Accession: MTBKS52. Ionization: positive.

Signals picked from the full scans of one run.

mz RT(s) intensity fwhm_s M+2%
802.203 385 9.8e1 4 -
778.219 385 9.7e1 5 -
557.151 385 1.5e3 3 9
824.282 385 1.1e2 4 -
315.227 397 1.0e2 2 -
158.960 415 1.3e2 77 -
599.292 420 2.0e2 3 -
497.135 422 1.2e2 4 -
332.080 426 2.8e2 4 -
331.071 426 1.2e3 4 -
527.144 428 7.9e2 3 7
713.358 430 3.5e2 3 -
364.129 430 2.2e2 4 -
715.356 430 1.4e2 2 -
257.187 430 1.1e2 3 -
213.146 430 9.0e1 3 -
367.179 430 8.9e1 4 -
710.353 430 1.2e3 3 24
293.202 430 8.6e2 3 -
351.207 430 7.0e2 3 -
195.134 430 3.5e2 3 -
276.201 430 3.4e2 3 -
681.404 430 2.2e2 3 -
294.211 430 2.1e2 3 -
352.215 430 1.7e2 3 -
383.145 430 1.4e2 3 -
149.131 430 1.3e2 3 -
385.144 430 1.0e2 3 -
603.413 430 9.2e1 3 -
497.133 434 1.3e2 4 -
527.144 439 5.3e2 4 -
165.126 453 2.2e2 3 -
147.115 453 1.5e2 3 -
295.219 456 8.1e2 4 -
353.224 456 5.8e2 4 -
266.056 456 1.1e2 5 -
366.146 456 1.0e2 5 -
714.385 456 1.3e3 3 20
277.210 456 5.5e2 3 -
717.393 456 4.5e2 3 41
685.432 456 2.3e2 3 -
296.227 456 2.2e2 3 -
213.147 456 1.9e2 3 -
149.130 456 1.8e2 4 -
385.163 456 1.4e2 4 -
307.081 456 1.1e2 5 -
159.116 456 1.1e2 3 -
489.346 456 1.1e2 3 -
177.125 456 1.0e2 4 -
196.139 456 9.2e1 5 -
348.269 456 9.0e1 3 -
238.063 462 1.4e2 5 -
480.230 462 9.8e1 4 -
482.220 463 1.2e3 3 -
179.131 463 8.3e2 2 -
483.227 463 6.7e2 3 -
197.149 463 4.0e2 4 -
485.235 463 3.0e2 3 42
453.271 463 2.6e2 3 -
269.081 463 2.0e2 5 82
162.136 463 1.5e2 3 -
279.086 463 1.3e2 4 -
119.084 463 1.2e2 3 -
137.131 463 1.1e2 4 -
749.288 463 9.9e1 2 -
135.116 463 9.4e1 3 -
452.217 463 9.1e1 4 -
133.101 463 9.5e1 5 -
549.293 478 8.7e2 4 -
567.306 478 4.9e2 4 7
638.227 478 2.3e2 4 -
301.249 478 2.1e2 4 -
531.286 478 2.0e2 4 -
283.239 478 9.5e1 4 -
158.960 482 1.3e2 127 -
275.198 534 1.3e2 4 -
795.317 547 1.5e2 3 -
827.258 547 1.2e2 4 -
405.211 547 1.2e2 3 -
791.370 547 1.2e2 3 -
387.163 548 2.0e3 2 -
388.176 548 6.7e2 4 -
404.200 548 4.0e2 4 -
432.231 548 3.7e2 6 -
105.068 548 3.6e2 4 -
466.214 548 3.2e2 3 -
121.064 548 2.1e2 5 -
418.216 548 2.0e2 6 -
267.118 548 1.9e2 4 -
489.222 548 1.6e2 3 -
826.244 548 1.3e2 3 -
281.099 548 1.1e2 3 -
409.154 548 2.3e2 4 -
474.241 548 2.2e2 4 -
288.288 550 9.1e1 3 -
387.176 556 9.4e1 5 -
183.077 595 1.6e2 4 -
158.961 595 9.7e1 39 -
460.264 605 1.2e2 4 -
415.210 605 1.1e2 5 -
415.202 606 1.2e2 3 -
318.298 607 9.6e1 3 -
337.231 611 9.8e1 4 -
360.308 616 8.9e1 7 -
366.141 619 1.1e2 4 -
515.311 619 1.0e2 4 -
353.259 620 9.7e2 3 -
694.387 620 5.1e2 4 14
497.302 620 4.7e2 4 -
699.341 620 4.7e2 4 -
730.273 620 2.9e2 4 -
354.267 620 2.7e2 3 -
705.318 620 2.1e2 3 -
335.253 620 2.0e2 3 -
261.217 620 1.9e2 4 -
677.365 620 1.5e2 4 -
704.316 620 1.4e2 3 -
368.140 620 1.1e2 3 -
701.328 620 1.1e2 5 -
706.825 620 8.9e1 4 -
1043.990 620 8.8e1 3 -
659.355 620 3.9e2 4 14
367.140 620 1.6e2 4 -
476.266 627 1.0e3 4 6
335.254 627 1.0e2 6 -
520.279 629 5.9e2 3 -
518.306 630 3.5e3 5 -
519.315 630 1.2e3 4 -
521.273 630 1.5e2 3 -
492.262 630 1.4e2 4 -
699.344 635 6.8e2 5 -
353.259 636 1.4e3 4 5
694.386 636 8.2e2 4 13
730.270 636 4.1e2 5 19
261.220 636 3.1e2 4 -
705.317 636 2.7e2 3 -
704.318 636 1.9e2 4 -
497.307 636 1.9e2 4 -
708.397 636 1.5e2 4 -
722.414 636 1.4e2 3 -
677.359 636 1.2e2 4 -
699.340 636 7.1e2 3 -
659.352 636 1.5e2 4 -
367.143 636 1.5e2 5 -
335.253 637 2.9e2 4 -
595.277 638 1.3e2 4 -
476.264 641 1.8e3 4 -
518.305 644 3.9e3 4 -
519.314 644 1.3e3 4 4
492.264 644 1.7e2 4 -
540.297 644 9.1e1 4 -
520.258 649 2.6e2 5 -
553.414 659 1.2e2 3 -
277.203 660 1.1e3 2 -
278.217 660 3.2e2 4 -
577.268 660 2.0e2 4 -
277.212 665 3.3e2 5 -
334.240 668 4.3e2 5 -
527.227 668 2.1e2 3 14
561.164 668 9.4e1 5 -
333.231 669 1.5e3 4 -
505.246 669 5.5e2 5 -
1009.486 669 4.8e2 4 18
334.243 669 4.6e2 6 4
487.237 669 4.3e2 4 -
469.226 669 1.8e2 5 -
1063.403 669 9.0e1 4 -
527.232 669 1.8e2 5 -
478.277 673 2.4e3 4 -
337.267 674 2.2e2 4 -
1039.655 676 2.7e2 3 -
542.310 676 1.2e2 4 -
548.283 676 1.0e2 3 -
520.311 677 4.8e3 2 -
521.329 677 2.0e3 4 5
542.316 677 1.3e2 4 -
412.207 677 1.0e2 4 -
522.342 677 3.4e2 4 -
452.233 677 1.6e2 4 -
579.273 679 7.7e2 5 12
561.264 679 1.8e2 5 -
596.298 679 9.8e1 5 -
633.192 679 1.8e2 4 105
632.184 679 1.4e2 4 -
537.296 681 2.3e2 4 -
353.263 682 5.8e2 5 -
497.302 682 2.3e2 5 -
560.369 682 1.8e2 5 -
546.352 682 1.2e2 4 -
532.337 682 1.4e2 4 -
337.272 682 1.3e2 4 -
522.272 683 9.6e2 5 -
482.317 685 1.2e2 5 -
487.235 688 1.3e3 5 -
469.226 688 7.2e2 5 -
505.246 688 2.8e2 5 -
259.203 688 1.7e2 4 -
527.230 688 1.7e2 6 -
1065.410 688 9.2e1 4 -
333.236 689 7.3e2 5 -
1009.484 689 4.2e2 4 -
460.277 689 1.9e2 4 -
334.245 689 1.6e2 6 -
229.044 689 1.2e2 3 -
558.159 689 1.0e2 5 -
478.273 689 3.5e3 4 -
479.283 689 1.1e3 5 -
982.524 689 1.1e3 4 -
1011.498 689 2.6e2 4 33
507.262 690 1.8e2 6 -
956.548 690 1.1e2 4 -
335.252 691 6.3e2 5 10
1024.578 691 1.4e2 4 97
997.609 691 1.7e2 4 -
520.305 692 5.1e3 3 -
521.327 692 2.5e3 5 -
1039.651 692 5.9e2 3 19
522.337 693 4.6e2 5 -
542.312 693 1.5e2 4 -
548.290 693 1.4e2 3 -
412.204 693 1.2e2 3 -
547.288 693 9.8e1 3 -
579.272 696 4.4e2 5 14
560.368 697 4.4e2 5 10
354.266 697 4.1e2 4 -
546.350 697 2.4e2 6 -
515.317 697 1.2e2 4 -
353.257 697 1.4e3 4 -
537.292 697 5.5e2 4 -
532.339 697 4.5e2 4 -
261.218 697 3.8e2 4 -
1051.600 697 3.1e2 4 22
543.267 697 2.3e2 4 -
497.304 697 2.2e2 4 -
544.268 697 1.5e2 4 -
542.272 697 1.3e2 3 -
800.925 697 9.8e1 3 -
568.226 698 1.2e2 5 -
337.270 703 3.6e2 5 -
597.291 703 2.1e2 5 -
522.273 707 6.3e2 5 7
279.227 708 3.8e2 4 -
454.289 710 1.4e2 4 -
496.331 713 4.8e2 4 -
507.266 715 1.4e2 4 -
335.253 715 4.3e2 6 -
572.429 719 1.1e2 5 -
528.401 721 2.1e2 5 -
484.378 722 3.5e2 3 -
489.334 723 1.2e2 5 -
467.350 723 1.0e2 5 -
313.238 723 1.2e2 4 -
440.350 724 3.3e2 3 -
445.308 724 2.5e2 4 -
468.379 724 1.8e2 4 -
454.367 724 1.5e2 4 -
424.350 724 2.5e2 3 -
396.327 724 2.5e2 5 -
423.328 724 1.7e2 5 -
291.251 724 1.3e2 5 -
335.271 725 4.8e2 4 -
401.280 725 4.2e2 4 -
379.299 725 3.3e2 5 -
336.284 725 1.2e2 3 -
357.258 725 2.9e2 4 -
380.326 725 2.7e2 6 -
410.342 725 1.9e2 4 -
366.315 726 1.5e2 5 -
454.283 729 1.2e3 5 6
436.277 729 8.9e1 4 -
579.283 731 2.6e2 6 -
277.179 731 1.4e2 4 -
496.323 732 3.3e3 4 -
498.344 732 2.2e2 5 -
597.294 732 1.0e2 6 -
522.345 736 1.1e3 4 -
335.257 746 1.4e2 6 -
480.299 750 2.2e2 5 -
522.343 753 1.3e3 4 7
588.354 766 9.9e1 2 -
491.270 777 1.0e2 7 -
337.268 777 5.9e2 6 -
509.279 777 1.9e2 7 -
546.313 780 1.6e2 3 -
545.374 781 1.2e2 4 -
465.210 781 2.3e2 5 -
711.455 782 4.5e2 3 14
873.504 782 4.3e2 3 15
895.487 782 3.4e2 3 -
549.406 782 3.0e2 4 12
890.531 782 2.7e2 3 -
466.212 782 1.3e2 4 -
335.258 782 1.2e2 4 -
901.463 782 1.1e2 3 -
693.448 782 1.0e2 3 -
531.395 782 5.5e2 4 9
659.349 782 1.6e2 4 -
588.359 782 1.1e2 4 -
531.397 788 4.7e2 4 -
711.453 788 3.0e2 4 -
549.406 788 2.9e2 4 9
873.503 788 2.5e2 4 -
895.485 788 2.4e2 4 24
890.530 788 2.3e2 4 -
545.371 788 1.4e2 4 -
465.713 788 1.1e2 5 -
595.283 788 9.8e1 3 -
693.448 788 9.5e1 3 -
466.211 788 1.1e2 4 -
353.266 791 1.1e2 5 -
491.162 793 9.1e1 8 -
337.269 795 4.3e2 9 -
435.246 795 1.1e2 6 -
417.237 795 1.7e2 10 -
353.266 803 1.6e2 3 -
336.319 807 9.7e1 5 -
491.273 812 1.3e2 9 -
509.279 812 9.6e1 9 -
483.265 812 3.1e2 9 -
511.220 812 1.3e2 8 -
893.481 812 8.9e1 6 -
893.472 813 1.1e2 5 15
528.324 813 8.9e1 7 -
465.253 813 7.3e2 9 -
447.244 813 5.6e2 10 -
312.258 813 4.4e2 7 -
539.183 813 2.4e2 10 46
270.093 813 1.4e2 13 -
987.501 813 1.2e2 7 -
947.514 813 9.9e1 6 -
711.191 813 9.6e1 8 44
311.247 814 1.6e3 8 -
965.520 814 6.7e2 6 16
505.247 814 2.8e2 11 -
1021.442 814 1.7e2 8 54
302.974 814 1.4e2 10 -
511.226 814 1.2e2 7 -
290.606 814 9.5e1 13 -
417.237 822 1.2e2 15 -
277.213 826 1.5e2 4 -
336.322 828 1.6e2 6 -
545.379 828 9.3e1 4 -
524.365 830 3.5e2 4 -
263.236 847 1.1e2 4 -
352.316 849 2.6e2 5 -
280.232 851 3.5e2 4 -
279.220 851 1.1e3 2 -
335.146 851 5.7e2 4 45
261.219 851 1.2e2 3 -
384.188 854 3.2e2 8 -
531.391 855 2.0e3 4 9
733.434 855 1.4e3 4 14
711.454 855 1.3e3 4 12
549.404 855 9.4e2 4 9
756.512 855 9.1e2 3 12
728.481 855 5.7e2 7 -
739.412 855 4.4e2 3 -
497.302 855 3.8e2 4 -
335.254 855 3.6e2 4 -
742.493 855 3.3e2 3 -
693.442 855 2.1e2 4 -
385.186 855 1.9e2 6 -
1095.137 855 1.4e2 3 -
749.409 855 9.4e1 4 -
813.380 855 1.6e2 8 -
271.083 855 1.5e2 5 40
271.190 858 1.7e2 6 -
384.689 858 1.5e2 9 -
433.238 858 1.3e2 4 -
385.688 858 8.9e1 6 -
767.376 859 9.7e1 5 -
337.272 859 1.2e2 4 -
600.404 860 1.7e3 3 13
599.399 860 3.9e2 5 -
617.409 860 3.5e2 3 -
633.404 860 3.2e2 5 17
616.401 860 1.9e2 5 -
672.417 860 1.0e2 4 -
615.393 861 1.5e2 4 -
583.402 861 1.4e2 3 -
581.393 861 8.8e1 3 -
540.181 869 1.3e2 9 -
270.093 870 2.6e2 20 -
947.501 870 1.2e2 5 -
1022.436 870 1.1e2 9 -
465.250 871 1.6e3 17 6
965.519 871 5.2e2 11 15
311.254 871 5.2e2 17 -
539.182 871 3.5e2 19 -
483.265 871 1.8e2 5 -
987.501 871 1.4e2 12 -
271.092 871 1.2e2 11 -
947.515 871 1.2e2 9 -
506.255 871 1.1e2 3 -
447.240 871 1.5e3 18 6
541.180 871 1.6e2 23 -
511.220 871 1.3e2 13 -
502.215 871 9.9e1 9 -
1021.440 872 1.8e2 13 -
528.321 872 1.1e2 4 -
